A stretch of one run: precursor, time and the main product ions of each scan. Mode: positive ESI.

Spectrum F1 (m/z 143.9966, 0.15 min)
84.9596/1.00
97.0073/0.08
102.0131/0.04
102.9702/0.14
120.0234/0.33
120.9806/0.05
121.9659/0.07
122.0190/0.36

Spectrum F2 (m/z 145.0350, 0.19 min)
84.9597/0.18
97.0075/0.03
102.9700/0.03
121.9661/0.13
122.0190/1.00
126.9553/0.03

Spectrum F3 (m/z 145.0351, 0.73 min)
72.0810/0.07
84.9595/0.19
97.0075/0.09
121.9659/0.07
122.0190/1.00

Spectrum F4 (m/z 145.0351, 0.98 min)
72.0810/0.03
84.9596/0.18
97.0074/0.11
98.0601/0.02
104.0085/0.03
118.0648/0.20
121.9658/0.11
122.0190/1.00

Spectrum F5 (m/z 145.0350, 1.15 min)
56.9651/0.03
78.9970/0.02
84.9597/0.22
97.0076/0.08
104.0086/0.02
121.9656/0.13
122.0190/1.00

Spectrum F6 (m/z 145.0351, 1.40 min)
84.9597/0.20
97.0074/0.08
102.9702/0.02
104.0085/0.02
121.9659/0.14
122.0190/1.00

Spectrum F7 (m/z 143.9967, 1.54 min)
78.9974/0.02
84.9597/1.00
97.0075/0.13
102.0129/0.03
102.9700/0.15
120.0233/0.38
121.9664/0.08
122.0191/0.42

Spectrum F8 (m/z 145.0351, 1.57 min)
78.9973/0.03
84.9597/0.22
97.0078/0.07
104.0088/0.03
121.9659/0.11
122.0191/1.00

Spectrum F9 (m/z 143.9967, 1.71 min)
84.9597/1.00
97.0073/0.14
102.0129/0.02
102.9701/0.18
120.0234/0.39
120.9807/0.05
121.9662/0.08
122.0191/0.45

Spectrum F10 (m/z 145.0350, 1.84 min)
62.9294/0.02
84.9597/0.17
97.0075/0.09
121.9660/0.15
122.0190/1.00

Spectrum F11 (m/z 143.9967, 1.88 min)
84.9597/1.00
86.0965/0.02
97.0074/0.17
102.0129/0.02
102.9700/0.13
120.0235/0.44
120.9806/0.02
121.9658/0.09
122.0190/0.48

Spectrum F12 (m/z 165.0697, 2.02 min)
120.0806/0.39
142.9667/1.00
148.0866/0.06
165.0700/0.51

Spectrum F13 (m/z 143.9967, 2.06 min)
62.9294/0.02
78.9972/0.04
84.9597/1.00
86.0963/0.06
97.0075/0.11
102.9700/0.18
120.0234/0.36
120.9805/0.03
121.9656/0.13
122.0191/0.61
125.9860/0.02

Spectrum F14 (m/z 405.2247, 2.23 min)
70.0653/0.11
72.0810/0.09
84.0808/0.08
128.0672/0.08
335.3780/0.08
387.2114/0.16
405.2239/1.00

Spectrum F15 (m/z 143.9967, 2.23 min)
72.0809/0.02
78.9970/0.05
84.9597/1.00
86.0965/0.07
97.0076/0.13
102.0130/0.06
102.9700/0.15
120.0234/0.45
121.9659/0.16
122.0190/0.52

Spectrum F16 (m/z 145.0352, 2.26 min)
78.9970/0.02
84.9596/0.12
97.0074/0.09
102.9700/0.02
103.9556/0.02
104.0087/0.05
121.9659/0.20
122.0190/1.00

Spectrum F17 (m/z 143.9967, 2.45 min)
62.9294/0.03
78.9972/0.07
84.9596/1.00
86.0965/0.19
97.0074/0.16
102.0128/0.03
102.9699/0.16
104.0088/0.02
120.0234/0.49
120.9808/0.03
121.9659/0.18
122.0190/0.77

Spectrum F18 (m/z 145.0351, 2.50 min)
62.9293/0.04
84.9598/0.12
97.0076/0.09
103.9553/0.04
104.0084/0.04
121.9660/0.24
122.0190/1.00

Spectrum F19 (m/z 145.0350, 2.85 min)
62.9294/0.05
84.9597/0.10
97.0075/0.08
103.9557/0.04
104.0084/0.02
121.9659/0.28
122.0190/1.00

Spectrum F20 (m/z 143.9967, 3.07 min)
62.9293/0.06
78.9970/0.11
84.9596/1.00
86.0963/0.04
97.0074/0.30
102.0129/0.09
102.9699/0.15
103.0537/0.06
103.9556/0.07
120.0234/0.87
120.9808/0.03
121.9660/0.38
122.0190/0.90

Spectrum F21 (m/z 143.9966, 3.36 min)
60.9580/0.04
62.9294/0.08
78.9974/0.07
79.0179/0.08
84.9597/1.00
97.0075/0.30
102.0128/0.06
102.9702/0.19
103.0540/0.03
103.9555/0.06
120.0235/0.75
121.0265/0.02
121.9659/0.51
122.0190/0.97

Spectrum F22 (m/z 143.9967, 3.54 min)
62.9292/0.12
78.9970/0.07
79.0181/0.03
84.9597/1.00
88.0230/0.07
97.0075/0.25
102.0128/0.08
102.9698/0.15
103.9558/0.06
104.0083/0.03
120.0234/0.74
120.9650/0.04
121.9659/0.53
122.0190/0.89

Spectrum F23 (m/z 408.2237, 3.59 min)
58.9479/0.04
136.0870/0.29
182.0922/1.00
279.3447/0.04
408.2234/0.51

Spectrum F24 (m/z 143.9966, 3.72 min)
56.9652/0.03
60.9581/0.07
62.9293/0.08
78.9970/0.06
79.0180/0.08
84.9596/0.74
97.0074/0.24
102.0128/0.04
102.9700/0.12
103.9553/0.08
104.0083/0.03
120.0233/0.67
121.9659/0.53
122.0190/1.00

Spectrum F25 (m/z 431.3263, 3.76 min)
62.9581/0.04
65.9259/0.05
154.9592/0.05
245.7926/0.05
311.9339/0.06
388.2841/0.49
389.2888/0.08
431.3258/1.00

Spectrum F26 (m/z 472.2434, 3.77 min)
110.9749/0.02
124.0755/0.04
142.9951/0.02
168.0655/0.05
176.0383/0.02
180.1016/1.00
181.1053/0.04
186.8256/0.02
264.2021/0.03
284.3266/0.03
303.1693/0.25
347.1602/0.21
348.1646/0.03

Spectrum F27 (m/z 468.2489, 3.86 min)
51.9210/0.06
64.9875/0.06
158.0402/0.06
285.1604/0.11
343.1656/0.31
344.1717/1.00
345.1783/0.14
468.2512/0.22

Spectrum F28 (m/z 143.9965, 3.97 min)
71.9520/0.02
79.0178/0.02
84.9597/1.00
97.0074/0.03
101.9496/0.03
102.9701/0.17
120.0235/0.08
120.9806/0.04
121.9659/0.08
122.0190/0.13

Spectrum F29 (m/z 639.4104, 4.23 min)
51.0558/0.06
232.1214/0.39
250.1325/0.13
257.1173/0.07
275.1277/0.14
318.3869/0.07
353.2474/0.09
371.2573/1.00
389.2684/0.11
439.2589/0.27
537.6996/0.08
551.6055/0.08

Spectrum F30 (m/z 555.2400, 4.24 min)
62.9823/0.09
102.9744/0.07
105.0034/1.00
127.9698/0.34
162.8964/0.05
187.0184/0.31
286.1003/0.34
289.1123/0.09
301.8430/0.06
311.0943/0.92
329.1056/0.07
367.8146/0.06
460.1867/0.06

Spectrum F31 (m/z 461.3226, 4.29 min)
70.9318/0.04
70.9357/0.04
71.9508/0.04
116.8807/0.04
163.7970/0.04
209.1258/0.04
328.0998/0.05
389.2516/0.22
461.3248/1.00

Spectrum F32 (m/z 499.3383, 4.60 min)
142.0261/0.11
249.7409/0.03
259.3012/0.03
499.3397/1.00

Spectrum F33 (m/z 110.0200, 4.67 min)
67.0545/0.11
77.9988/0.12
87.0040/1.00
88.0041/0.02
96.0091/0.11

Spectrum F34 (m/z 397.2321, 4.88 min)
62.9821/0.32
67.8981/0.03
93.0705/0.03
138.1748/0.03
144.8975/0.03
160.0914/0.03
168.1391/0.03
194.8978/0.03
202.8853/0.03
208.7591/0.03
219.2088/0.03
397.2316/1.00

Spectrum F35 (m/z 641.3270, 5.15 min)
212.0656/0.35
213.0704/0.02
224.0656/1.00
225.0688/0.04
315.1656/0.19
337.1491/0.68
338.1526/0.04
349.1495/0.11

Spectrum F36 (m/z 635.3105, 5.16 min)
58.0350/0.04
189.2242/0.04
224.0594/0.22
242.0702/0.05
331.1330/0.10
349.1429/1.00
350.1466/0.07
358.1858/0.05
367.1533/0.28
510.2238/0.07

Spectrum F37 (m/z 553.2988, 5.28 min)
71.8763/0.03
85.0794/0.03
148.0741/0.14
202.0835/1.00
203.0885/0.03
264.2146/0.03
327.1666/0.21
328.1678/0.04
410.1972/0.03
420.9573/0.03
434.9460/0.03
535.1201/0.03

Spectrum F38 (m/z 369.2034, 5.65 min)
74.0605/0.04
91.1213/0.03
92.8668/0.03
153.8768/0.04
203.9150/0.03
333.2433/0.04
369.2042/1.00

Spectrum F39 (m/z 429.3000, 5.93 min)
57.0263/0.04
75.0265/0.22
96.9932/0.06
121.1003/0.07
147.1178/0.06
149.1320/0.09
247.0039/0.06
429.2978/1.00

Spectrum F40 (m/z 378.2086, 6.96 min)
90.9479/0.02
110.1400/0.02
167.1327/0.02
331.1360/0.03
333.1501/0.05
335.1662/0.31
336.1684/0.04
337.1815/1.00
338.1852/0.13
355.1936/0.44
356.1954/0.05

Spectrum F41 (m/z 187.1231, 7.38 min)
83.0858/0.05
88.0216/0.27
122.9642/0.18
145.9808/0.07
164.9843/0.04
187.1229/1.00

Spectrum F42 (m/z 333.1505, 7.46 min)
71.0131/0.06
73.9241/0.05
331.1344/0.12
333.1508/1.00

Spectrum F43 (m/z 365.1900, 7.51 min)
65.9116/0.05
72.9373/0.08
83.0006/0.04
136.1109/0.05
179.9476/0.06
281.1200/0.36
283.1362/0.21
301.1452/1.00
302.1477/0.07
319.1566/0.61
320.1559/0.05

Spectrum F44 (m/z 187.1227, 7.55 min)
59.0296/0.03
88.0216/0.25
122.9643/0.21
187.1226/1.00

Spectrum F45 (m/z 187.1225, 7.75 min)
83.0069/0.02
88.0218/0.16
122.9647/0.20
187.1225/1.00

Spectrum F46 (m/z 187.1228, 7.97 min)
83.0856/0.04
88.0215/0.16
111.0085/0.03
112.0762/0.03
122.9643/0.16
187.1225/1.00

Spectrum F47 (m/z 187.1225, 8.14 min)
65.8902/0.03
88.0214/0.20
122.9640/0.19
145.9805/0.06
187.1225/1.00

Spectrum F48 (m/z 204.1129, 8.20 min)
72.9373/0.08
90.9478/0.03
112.9666/0.03
113.9636/1.00
131.9741/0.35
154.9901/0.08
162.1277/0.05

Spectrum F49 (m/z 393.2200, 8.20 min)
62.8933/0.03
72.9370/0.03
250.9707/0.04
307.1341/0.15
309.1493/0.30
311.1643/0.27
327.1613/0.15
329.1768/1.00
330.1806/0.07
347.1878/0.38

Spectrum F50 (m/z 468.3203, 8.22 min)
213.0884/0.05
264.0314/0.04
319.2598/0.22
451.3637/0.04
468.3196/1.00

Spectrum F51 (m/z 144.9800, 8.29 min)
62.9294/0.20
103.9554/0.12
121.9660/1.00
144.9821/0.03

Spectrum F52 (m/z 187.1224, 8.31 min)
70.8981/0.02
88.0216/0.15
122.9643/0.16
127.0437/0.02
133.8604/0.02
145.9799/0.03
171.8390/0.02
187.1225/1.00

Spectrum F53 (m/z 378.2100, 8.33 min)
72.9376/0.02
90.9476/0.02
130.9792/0.03
226.9253/0.03
257.0825/0.02
333.1499/0.10
335.1658/0.48
336.1744/0.02
337.1817/1.00
338.1847/0.16
353.1759/0.03
355.1930/0.65
356.1960/0.08

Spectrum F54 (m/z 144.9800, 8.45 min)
62.9294/0.19
103.9554/0.13
121.9660/1.00
144.9821/0.05

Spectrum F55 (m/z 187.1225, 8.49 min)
56.9159/0.01
83.0857/0.03
88.0214/0.09
122.9643/0.16
145.9804/0.03
187.1226/1.00

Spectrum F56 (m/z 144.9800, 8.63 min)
62.9293/0.21
103.9554/0.13
121.9659/1.00
144.9818/0.05

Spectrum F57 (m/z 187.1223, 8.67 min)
83.0854/0.03
88.0212/0.11
122.9642/0.13
145.9799/0.03
183.1606/0.02
187.1224/1.00

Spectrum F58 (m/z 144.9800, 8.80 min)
62.9294/0.18
103.9554/0.11
121.9659/1.00
144.9820/0.04

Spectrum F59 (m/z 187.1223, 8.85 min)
83.0854/0.02
88.0214/0.19
101.0199/0.01
115.8563/0.01
122.9646/0.12
145.9806/0.02
172.0981/0.02
187.1223/1.00

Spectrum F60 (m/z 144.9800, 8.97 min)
62.9294/0.18
103.9554/0.13
120.9649/0.02
121.9659/1.00
144.9816/0.04

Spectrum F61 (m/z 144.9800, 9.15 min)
62.9294/0.19
103.9555/0.14
120.9646/0.02
121.9660/1.00
144.9819/0.05

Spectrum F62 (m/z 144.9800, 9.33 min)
62.9294/0.21
103.9554/0.12
120.9649/0.03
121.9660/1.00
144.9818/0.04

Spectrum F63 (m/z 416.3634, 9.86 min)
67.0290/0.02
71.0858/0.04
150.0677/0.21
151.0753/1.00
152.0822/0.05
177.0907/0.14
191.1060/0.36
205.1215/0.04
416.3639/0.52

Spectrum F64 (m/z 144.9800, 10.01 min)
62.9294/0.18
103.9554/0.13
121.9659/1.00
144.9823/0.05

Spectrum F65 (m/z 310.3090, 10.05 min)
142.9547/0.16
160.9656/0.14
219.9212/0.04
223.1145/0.04
245.9840/0.05
246.9761/0.44
264.9876/0.09
269.9935/0.04
293.8172/0.05
310.3080/1.00

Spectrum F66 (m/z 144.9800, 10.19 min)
62.9293/0.18
103.9553/0.14
121.9659/1.00
144.9817/0.02

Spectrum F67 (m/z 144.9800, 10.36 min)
62.9293/0.18
103.9554/0.17
121.9659/1.00
144.9818/0.05

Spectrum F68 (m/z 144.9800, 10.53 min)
62.9294/0.19
103.9554/0.11
120.9646/0.02
121.9659/1.00
144.9817/0.04

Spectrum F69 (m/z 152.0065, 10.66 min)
51.9766/0.06
88.0039/1.00
89.0022/0.13
97.0095/0.39
100.0137/0.09
111.0201/0.12

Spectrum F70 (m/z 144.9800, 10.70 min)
62.9293/0.18
103.9554/0.14
121.9660/1.00
144.9822/0.05

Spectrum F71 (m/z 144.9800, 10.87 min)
62.9294/0.16
103.9554/0.12
121.9661/1.00
144.9823/0.06

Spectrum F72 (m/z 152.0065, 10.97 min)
54.0371/0.09
88.0044/1.00
90.0396/0.10
97.0095/0.46
115.9644/0.13
133.9755/0.14
148.1709/0.10

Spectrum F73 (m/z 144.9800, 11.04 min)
62.9294/0.16
103.9554/0.14
121.9660/1.00
144.9819/0.03

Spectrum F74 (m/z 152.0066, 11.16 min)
87.0314/0.18
88.0042/1.00
89.0016/0.20
97.0095/0.20
115.9644/0.20

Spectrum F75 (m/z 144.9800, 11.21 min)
62.9294/0.21
103.9554/0.14
121.9661/1.00

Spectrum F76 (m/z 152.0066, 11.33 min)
84.0672/0.11
88.0040/1.00
97.0095/0.65
111.0198/0.14
115.9646/0.14

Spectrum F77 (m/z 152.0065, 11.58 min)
50.9476/0.06
78.9995/0.08
88.0042/1.00
97.0097/0.44
98.0064/0.09
110.0711/0.11

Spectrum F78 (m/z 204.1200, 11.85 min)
72.9373/0.08
90.9475/0.02
112.9666/0.13
113.9636/1.00
122.0710/0.05
130.9772/0.04
131.9741/0.37
154.9900/0.07
163.0980/0.03
187.0980/0.02

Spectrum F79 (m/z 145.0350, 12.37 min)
62.9295/0.03
84.9597/0.10
97.0075/0.07
103.9557/0.03
104.0086/0.02
121.9661/0.19
122.0191/1.00
126.9548/0.04

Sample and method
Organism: Rattus
Acquired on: Q Exactive
Preparation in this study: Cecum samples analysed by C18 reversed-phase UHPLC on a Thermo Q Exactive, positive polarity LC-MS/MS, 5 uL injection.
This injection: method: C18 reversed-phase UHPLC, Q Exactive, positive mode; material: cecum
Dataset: SEED - Rat Cecum
